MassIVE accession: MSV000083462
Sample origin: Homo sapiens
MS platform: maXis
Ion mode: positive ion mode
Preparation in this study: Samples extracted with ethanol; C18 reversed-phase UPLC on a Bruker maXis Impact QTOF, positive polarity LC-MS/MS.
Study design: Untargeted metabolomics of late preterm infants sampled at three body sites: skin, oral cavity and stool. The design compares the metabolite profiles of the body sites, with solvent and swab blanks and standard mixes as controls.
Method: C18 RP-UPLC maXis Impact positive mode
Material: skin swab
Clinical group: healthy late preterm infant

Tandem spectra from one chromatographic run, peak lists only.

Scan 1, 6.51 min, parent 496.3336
peaks = [(83.052, 31), (95.084, 38), (104.105, 194), (121.099, 41), (124.999, 66), (127.111, 25), (149.058, 25), (167.105, 28), (184.071, 1000), (185.075, 86), (261.107, 85), (313.275, 66), (353.189, 27), (478.326, 55), (493.270, 31), (493.314, 59), (494.312, 26), (496.331, 189)]

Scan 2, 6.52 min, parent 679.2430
peaks = [(337.101, 917), (337.230, 28), (338.103, 164), (339.105, 21), (365.131, 1000), (366.134, 233), (677.360, 20)]

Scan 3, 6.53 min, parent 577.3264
peaks = [(149.056, 81), (227.128, 80), (233.074, 181), (245.135, 64), (261.106, 472), (262.110, 109), (275.120, 173), (333.203, 72), (337.099, 800), (338.103, 221), (339.114, 74), (345.192, 61), (361.193, 97), (365.132, 1000), (366.134, 239), (575.313, 246), (575.339, 253), (577.334, 340)]

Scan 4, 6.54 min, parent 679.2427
peaks = [(335.214, 31), (337.100, 1000), (337.230, 28), (338.103, 196), (339.109, 28), (365.131, 666), (366.135, 158), (367.135, 27)]

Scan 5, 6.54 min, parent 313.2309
peaks = [(105.032, 329), (149.058, 1000), (150.060, 59), (313.230, 121)]

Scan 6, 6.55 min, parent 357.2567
peaks = [(105.033, 552), (106.034, 19), (123.114, 17), (149.057, 22), (163.072, 733), (164.077, 49), (357.256, 1000)]

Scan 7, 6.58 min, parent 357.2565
peaks = [(105.032, 820), (106.032, 40), (163.073, 1000), (164.072, 51), (355.278, 33), (357.256, 772)]

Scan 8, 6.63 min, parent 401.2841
peaks = [(105.032, 51), (149.059, 112), (163.073, 46), (178.999, 46), (197.007, 54), (215.017, 70), (401.279, 1000)]

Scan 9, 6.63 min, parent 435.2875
peaks = [(89.059, 131), (101.094, 51), (105.032, 110), (107.071, 85), (111.044, 207), (145.120, 198), (155.068, 1000), (156.075, 82), (157.083, 221), (163.130, 280), (173.076, 121), (217.100, 107), (261.135, 77), (317.197, 132), (369.136, 46), (405.152, 111), (423.170, 59), (433.266, 134)]

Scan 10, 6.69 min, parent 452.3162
peaks = [(89.059, 167), (105.032, 437), (111.044, 263), (123.114, 202), (145.119, 245), (149.058, 260), (149.093, 137), (155.069, 1000), (157.080, 123), (163.072, 216), (163.128, 319), (173.078, 205), (215.018, 148), (317.194, 131), (331.146, 727), (332.154, 140), (449.280, 896), (450.286, 355)]

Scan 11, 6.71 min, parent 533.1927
peaks = [(105.032, 775), (106.036, 77), (163.073, 995), (164.076, 120), (179.000, 52), (197.009, 81), (215.019, 137), (301.104, 337), (362.122, 983), (363.125, 143), (381.096, 133), (399.106, 487), (400.109, 125), (503.130, 1000), (504.135, 302), (505.135, 62), (521.141, 364), (522.144, 109)]

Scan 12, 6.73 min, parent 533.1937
peaks = [(105.032, 903), (106.036, 83), (163.073, 1000), (164.076, 137), (178.999, 69), (197.009, 96), (215.019, 146), (240.087, 61), (301.104, 345), (362.122, 871), (363.126, 116), (381.096, 162), (399.106, 578), (400.109, 135), (503.131, 919), (504.134, 289), (521.141, 320), (522.145, 108)]

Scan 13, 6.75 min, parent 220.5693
peaks = [(77.039, 158), (95.049, 94), (105.033, 818), (106.037, 60), (117.000, 53), (148.981, 82), (150.981, 259), (151.984, 70), (160.988, 196), (168.993, 186), (178.998, 339), (180.004, 67), (197.009, 808), (198.011, 86), (209.020, 58), (215.019, 1000), (216.019, 81), (219.013, 51)]

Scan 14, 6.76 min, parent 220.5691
peaks = [(56.968, 54), (77.039, 153), (95.048, 100), (96.052, 36), (105.033, 890), (106.036, 97), (117.000, 45), (149.985, 61), (150.983, 212), (160.990, 133), (164.978, 46), (168.990, 85), (178.999, 502), (180.005, 50), (197.009, 741), (198.011, 38), (215.020, 1000), (216.023, 51)]

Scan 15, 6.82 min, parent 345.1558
peaks = [(105.032, 1000), (106.035, 76), (163.073, 991), (164.076, 115)]

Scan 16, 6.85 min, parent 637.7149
peaks = [(89.060, 466), (121.063, 342), (124.080, 229), (133.085, 1000), (144.075, 476), (165.089, 264), (166.088, 520), (177.109, 416), (188.100, 332), (247.201, 656), (291.228, 356), (337.202, 623), (355.211, 363), (365.132, 461), (407.199, 452), (451.225, 352), (495.249, 295), (635.423, 228)]

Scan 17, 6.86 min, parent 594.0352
peaks = [(89.060, 504), (102.066, 140), (121.064, 475), (124.080, 296), (133.084, 1000), (144.077, 318), (147.080, 155), (165.090, 201), (166.090, 330), (177.110, 510), (188.104, 169), (221.139, 132), (247.206, 503), (291.230, 374), (363.179, 161), (407.203, 399), (451.227, 403), (495.256, 268)]

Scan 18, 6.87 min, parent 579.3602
peaks = [(89.060, 462), (102.068, 262), (121.063, 465), (124.081, 255), (133.085, 1000), (144.076, 336), (147.079, 276), (165.090, 216), (166.090, 283), (177.112, 687), (221.138, 194), (247.205, 602), (291.232, 312), (366.136, 175), (407.202, 306), (451.229, 564), (495.259, 346), (577.334, 220)]

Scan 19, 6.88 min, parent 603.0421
peaks = [(89.060, 259), (102.067, 127), (121.065, 165), (124.080, 111), (133.086, 510), (144.077, 86), (147.079, 94), (165.090, 86), (166.089, 115), (177.111, 200), (247.205, 310), (261.110, 138), (291.230, 160), (365.134, 1000), (366.137, 182), (407.208, 149), (451.229, 211), (495.254, 131)]

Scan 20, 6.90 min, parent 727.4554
peaks = [(89.062, 431), (121.066, 264), (124.082, 288), (133.087, 1000), (144.079, 387), (165.094, 235), (166.092, 267), (177.114, 517), (188.105, 202), (221.141, 200), (247.209, 771), (291.235, 581), (407.211, 256), (451.236, 272), (495.262, 236), (724.435, 863), (724.937, 715), (725.441, 367)]

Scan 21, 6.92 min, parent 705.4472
peaks = [(89.062, 22), (133.088, 58), (144.079, 22), (163.078, 34), (177.114, 27), (247.210, 41), (291.237, 31), (365.143, 1000), (366.146, 194), (702.425, 51), (702.929, 42), (703.435, 22)]

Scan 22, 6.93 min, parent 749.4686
peaks = [(89.062, 31), (121.067, 25), (124.083, 22), (133.088, 100), (144.079, 42), (165.094, 19), (166.093, 47), (177.116, 55), (188.107, 22), (247.209, 69), (291.237, 63), (407.212, 24), (451.240, 36), (495.264, 27), (746.453, 79), (746.959, 72), (747.461, 47), (749.462, 1000)]

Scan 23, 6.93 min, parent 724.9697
peaks = [(89.062, 494), (102.070, 165), (121.067, 243), (124.082, 173), (133.088, 1000), (144.080, 347), (147.084, 212), (165.094, 216), (166.094, 270), (177.115, 555), (188.106, 158), (221.142, 169), (247.210, 781), (291.237, 538), (365.144, 154), (407.213, 249), (451.238, 290), (495.267, 173)]

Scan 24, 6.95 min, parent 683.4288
peaks = [(89.062, 42), (121.067, 29), (133.088, 89), (144.081, 29), (147.084, 16), (166.094, 22), (177.116, 41), (247.210, 59), (291.239, 38), (365.144, 26), (366.147, 29), (407.213, 23), (451.240, 24), (495.267, 19), (680.414, 77), (680.917, 66), (681.420, 33), (683.423, 1000)]

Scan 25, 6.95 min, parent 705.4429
peaks = [(89.062, 37), (121.067, 30), (124.083, 17), (133.089, 85), (144.079, 26), (147.084, 17), (166.094, 28), (177.116, 43), (247.211, 68), (291.239, 44), (365.144, 276), (366.147, 49), (451.241, 31), (495.266, 20), (702.428, 71), (702.932, 63), (703.429, 27), (705.437, 1000)]

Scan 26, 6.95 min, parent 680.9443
peaks = [(89.063, 299), (102.069, 119), (121.068, 161), (133.089, 665), (144.079, 251), (147.084, 110), (165.094, 116), (166.093, 164), (177.116, 325), (221.143, 123), (247.211, 471), (291.237, 305), (337.113, 391), (365.144, 1000), (366.148, 197), (407.214, 156), (451.240, 171), (495.267, 132)]

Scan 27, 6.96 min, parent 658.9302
peaks = [(89.062, 456), (102.070, 133), (121.067, 377), (124.083, 159), (133.089, 1000), (144.080, 378), (147.083, 165), (165.093, 210), (166.093, 266), (177.116, 469), (188.106, 145), (221.143, 160), (247.210, 652), (291.238, 448), (365.143, 136), (407.214, 208), (451.240, 303), (495.268, 188)]

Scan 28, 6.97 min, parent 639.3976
peaks = [(89.062, 40), (102.069, 15), (121.067, 36), (124.082, 14), (133.088, 72), (144.079, 25), (165.093, 17), (166.093, 23), (177.115, 39), (247.210, 53), (291.237, 34), (407.213, 24), (451.240, 22), (495.263, 18), (636.385, 101), (636.888, 72), (637.388, 33), (639.394, 1000)]

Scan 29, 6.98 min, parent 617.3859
peaks = [(89.062, 35), (121.067, 32), (133.088, 70), (144.079, 21), (177.115, 36), (247.210, 53), (291.237, 29), (393.978, 20), (407.212, 23), (455.995, 18), (476.004, 24), (477.999, 38), (540.016, 89), (558.026, 38), (614.371, 105), (614.873, 69), (615.376, 33), (617.380, 1000)]

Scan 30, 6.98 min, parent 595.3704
peaks = [(89.062, 33), (102.069, 12), (121.067, 39), (133.088, 65), (144.079, 23), (147.083, 19), (165.093, 14), (166.094, 17), (177.115, 35), (247.210, 43), (291.237, 29), (407.211, 24), (451.238, 28), (495.265, 18), (592.357, 115), (592.862, 71), (593.358, 48), (595.367, 1000)]

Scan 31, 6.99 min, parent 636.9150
peaks = [(89.062, 462), (121.066, 514), (124.084, 170), (133.088, 1000), (144.080, 400), (147.084, 184), (165.093, 221), (166.093, 264), (177.115, 501), (188.105, 219), (247.210, 788), (248.214, 160), (291.238, 522), (337.112, 378), (407.212, 197), (451.238, 294), (495.267, 244), (633.432, 200)]

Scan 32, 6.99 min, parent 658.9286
peaks = [(89.062, 410), (102.068, 184), (121.067, 369), (133.088, 1000), (144.078, 366), (146.096, 138), (147.084, 289), (165.093, 192), (166.093, 248), (177.115, 573), (188.107, 149), (247.211, 775), (248.215, 132), (291.236, 542), (365.143, 687), (407.212, 220), (451.240, 328), (495.264, 246)]

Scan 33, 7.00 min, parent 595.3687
peaks = [(89.062, 31), (121.067, 34), (124.083, 14), (133.088, 57), (144.080, 26), (147.084, 18), (149.098, 15), (165.094, 13), (177.114, 33), (247.210, 52), (291.236, 23), (407.212, 19), (451.238, 29), (495.266, 18), (592.357, 101), (592.859, 70), (593.360, 50), (595.366, 1000)]

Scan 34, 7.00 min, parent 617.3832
peaks = [(89.062, 30), (121.067, 34), (133.088, 62), (144.079, 30), (177.116, 33), (247.209, 46), (291.236, 36), (319.229, 108), (393.978, 28), (455.995, 28), (476.003, 36), (477.998, 66), (540.015, 163), (558.026, 54), (614.370, 98), (614.873, 59), (615.376, 47), (617.380, 1000)]

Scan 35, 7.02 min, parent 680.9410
peaks = [(89.063, 247), (121.067, 184), (133.087, 596), (144.080, 212), (147.082, 104), (165.094, 108), (166.092, 153), (177.115, 291), (188.105, 123), (221.141, 99), (247.210, 393), (291.236, 322), (337.109, 413), (338.113, 114), (365.141, 1000), (366.145, 153), (407.211, 120), (451.239, 151)]

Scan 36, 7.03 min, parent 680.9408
peaks = [(89.062, 231), (102.071, 106), (121.067, 165), (133.088, 609), (144.079, 231), (147.083, 114), (165.093, 98), (166.093, 161), (177.115, 242), (221.143, 97), (247.210, 340), (291.236, 256), (337.110, 431), (365.142, 1000), (366.146, 171), (407.211, 130), (451.236, 159), (677.457, 109)]

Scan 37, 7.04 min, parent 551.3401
peaks = [(89.062, 54), (121.066, 50), (124.084, 18), (133.089, 79), (144.079, 20), (177.115, 37), (247.210, 50), (291.236, 27), (363.180, 18), (407.207, 26), (451.238, 38), (495.262, 34), (548.331, 121), (548.833, 73), (549.332, 78), (549.389, 21), (549.661, 41), (551.339, 1000)]

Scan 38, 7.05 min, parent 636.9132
peaks = [(89.062, 343), (121.067, 312), (133.088, 657), (144.079, 307), (147.084, 157), (165.093, 237), (166.093, 226), (177.114, 441), (184.077, 398), (188.105, 136), (247.209, 546), (291.236, 398), (337.110, 1000), (338.113, 410), (407.209, 187), (451.236, 234), (633.425, 209), (634.435, 138)]

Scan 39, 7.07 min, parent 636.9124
peaks = [(89.061, 166), (121.066, 98), (133.088, 329), (144.080, 127), (147.083, 77), (166.091, 97), (177.115, 207), (184.075, 197), (247.208, 229), (248.214, 74), (291.236, 192), (319.227, 82), (337.110, 1000), (338.114, 366), (407.210, 80), (451.236, 104), (633.425, 184), (634.432, 132)]

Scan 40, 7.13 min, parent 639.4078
peaks = [(89.061, 38), (121.064, 23), (133.086, 42), (144.079, 29), (147.080, 15), (166.093, 21), (177.114, 37), (184.074, 31), (247.205, 21), (261.223, 26), (291.232, 16), (371.209, 14), (451.232, 15), (495.255, 14), (636.378, 56), (636.887, 25), (637.384, 33), (639.407, 1000)]

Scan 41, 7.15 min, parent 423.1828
peaks = [(89.063, 24), (105.036, 34), (121.098, 23), (133.087, 20), (149.134, 20), (163.060, 18), (301.142, 294), (302.147, 65), (335.195, 25), (353.208, 62), (371.212, 122), (372.215, 34), (420.187, 24), (420.285, 302), (421.284, 94), (423.182, 1000)]

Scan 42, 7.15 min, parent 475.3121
peaks = [(133.087, 31), (144.076, 21), (177.113, 24), (427.327, 21), (472.300, 146), (472.804, 122), (473.348, 1000), (475.311, 602)]

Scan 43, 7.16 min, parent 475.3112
peaks = [(89.062, 37), (133.086, 47), (177.114, 32), (472.300, 149), (472.803, 200), (473.232, 24), (473.349, 1000), (475.311, 821)]

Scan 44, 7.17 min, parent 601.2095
peaks = [(89.061, 14), (121.066, 8), (133.088, 25), (149.062, 8), (163.074, 7), (177.112, 18), (233.080, 155), (234.083, 18), (261.110, 14), (261.225, 12), (365.139, 26), (381.098, 245), (382.101, 36), (479.172, 81), (480.180, 17), (599.360, 26), (599.421, 8), (601.209, 1000)]

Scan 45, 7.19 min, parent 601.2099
peaks = [(89.061, 20), (133.088, 23), (163.076, 7), (165.092, 7), (177.115, 14), (233.079, 131), (234.084, 17), (261.109, 15), (261.224, 7), (365.135, 18), (381.098, 189), (382.100, 40), (479.172, 111), (480.141, 9), (480.178, 30), (599.364, 18), (599.422, 10), (601.209, 1000)]

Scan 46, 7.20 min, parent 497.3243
peaks = [(71.091, 14), (89.062, 37), (124.080, 17), (133.088, 79), (135.120, 11), (144.080, 20), (177.113, 43), (207.053, 18), (277.100, 12), (287.154, 16), (333.200, 23), (371.216, 12), (433.193, 11), (494.312, 121), (494.818, 114), (495.311, 58), (495.819, 14), (497.324, 1000)]

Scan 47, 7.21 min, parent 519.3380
peaks = [(89.061, 31), (133.088, 56), (144.077, 22), (177.116, 21), (227.128, 19), (241.219, 20), (516.327, 117), (516.831, 84), (517.376, 957), (519.337, 1000)]

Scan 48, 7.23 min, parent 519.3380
peaks = [(89.061, 18), (133.085, 47), (144.077, 23), (177.115, 21), (289.162, 15), (494.319, 18), (516.330, 135), (516.830, 85), (517.375, 760), (519.335, 1000)]

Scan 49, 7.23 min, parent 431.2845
peaks = [(89.062, 46), (133.086, 42), (207.054, 46), (233.068, 30), (251.081, 33), (365.148, 24), (406.264, 28), (406.763, 20), (428.274, 310), (428.775, 240), (429.322, 1000), (429.784, 24), (431.281, 317)]

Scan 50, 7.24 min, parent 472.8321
peaks = [(85.104, 312), (89.060, 613), (109.103, 285), (133.086, 1000), (144.080, 634), (177.113, 593), (221.043, 509), (221.140, 278), (233.074, 342), (251.086, 539), (261.111, 400), (277.096, 278), (289.157, 373), (375.201, 295), (427.323, 386), (450.285, 383), (470.302, 278), (471.331, 627)]

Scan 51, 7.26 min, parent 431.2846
peaks = [(73.029, 34), (89.062, 131), (124.080, 37), (133.088, 39), (161.062, 32), (174.074, 37), (207.055, 58), (218.104, 33), (233.070, 40), (251.084, 63), (277.093, 91), (365.150, 34), (406.264, 72), (428.275, 616), (428.774, 503), (429.280, 260), (429.321, 1000), (431.282, 750)]

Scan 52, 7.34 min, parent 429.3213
peaks = [(133.086, 9), (207.058, 12), (233.073, 6), (251.081, 6), (274.182, 10), (277.097, 12), (321.127, 5), (406.261, 16), (406.767, 11), (429.322, 1000)]

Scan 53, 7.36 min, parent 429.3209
peaks = [(71.088, 6), (87.049, 5), (89.060, 19), (133.086, 10), (181.040, 6), (183.078, 6), (196.085, 6), (207.056, 9), (233.071, 14), (251.079, 20), (262.123, 5), (274.183, 8), (277.098, 10), (321.125, 10), (406.264, 12), (406.760, 13), (427.291, 7), (429.322, 1000)]

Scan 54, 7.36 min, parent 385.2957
peaks = [(161.064, 15), (174.075, 11), (181.038, 12), (189.050, 10), (205.092, 17), (207.055, 37), (225.059, 10), (233.068, 29), (251.081, 44), (252.087, 9), (252.167, 10), (277.095, 41), (321.127, 23), (340.214, 8), (362.236, 38), (362.735, 15), (365.160, 10), (385.296, 1000)]

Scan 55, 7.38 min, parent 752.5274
peaks = [(751.523, 1000), (752.527, 382)]

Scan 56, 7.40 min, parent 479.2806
peaks = [(89.061, 62), (133.086, 177), (137.000, 436), (147.024, 37), (175.016, 51), (177.114, 54), (191.011, 197), (193.063, 48), (200.994, 113), (219.006, 1000), (220.010, 66), (237.017, 128), (275.070, 72), (283.175, 84), (293.079, 104), (349.145, 65), (465.382, 40), (477.325, 65)]

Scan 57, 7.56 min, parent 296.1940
peaks = [(119.001, 86), (139.052, 136), (145.015, 81), (148.060, 110), (161.066, 349), (163.030, 287), (181.035, 148), (183.078, 317), (189.043, 125), (205.090, 203), (207.054, 409), (225.066, 50), (233.070, 363), (251.081, 375), (252.168, 54), (274.179, 49), (277.098, 272), (296.194, 1000)]

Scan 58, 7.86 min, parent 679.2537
peaks = [(337.106, 351), (338.110, 74), (365.138, 726), (366.140, 187), (367.141, 26), (677.484, 1000)]

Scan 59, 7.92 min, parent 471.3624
peaks = [(121.102, 52), (437.349, 35), (469.356, 74), (471.367, 1000)]

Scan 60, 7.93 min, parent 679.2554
peaks = [(337.106, 453), (338.109, 101), (365.137, 1000), (366.140, 215), (367.144, 38), (677.485, 475)]
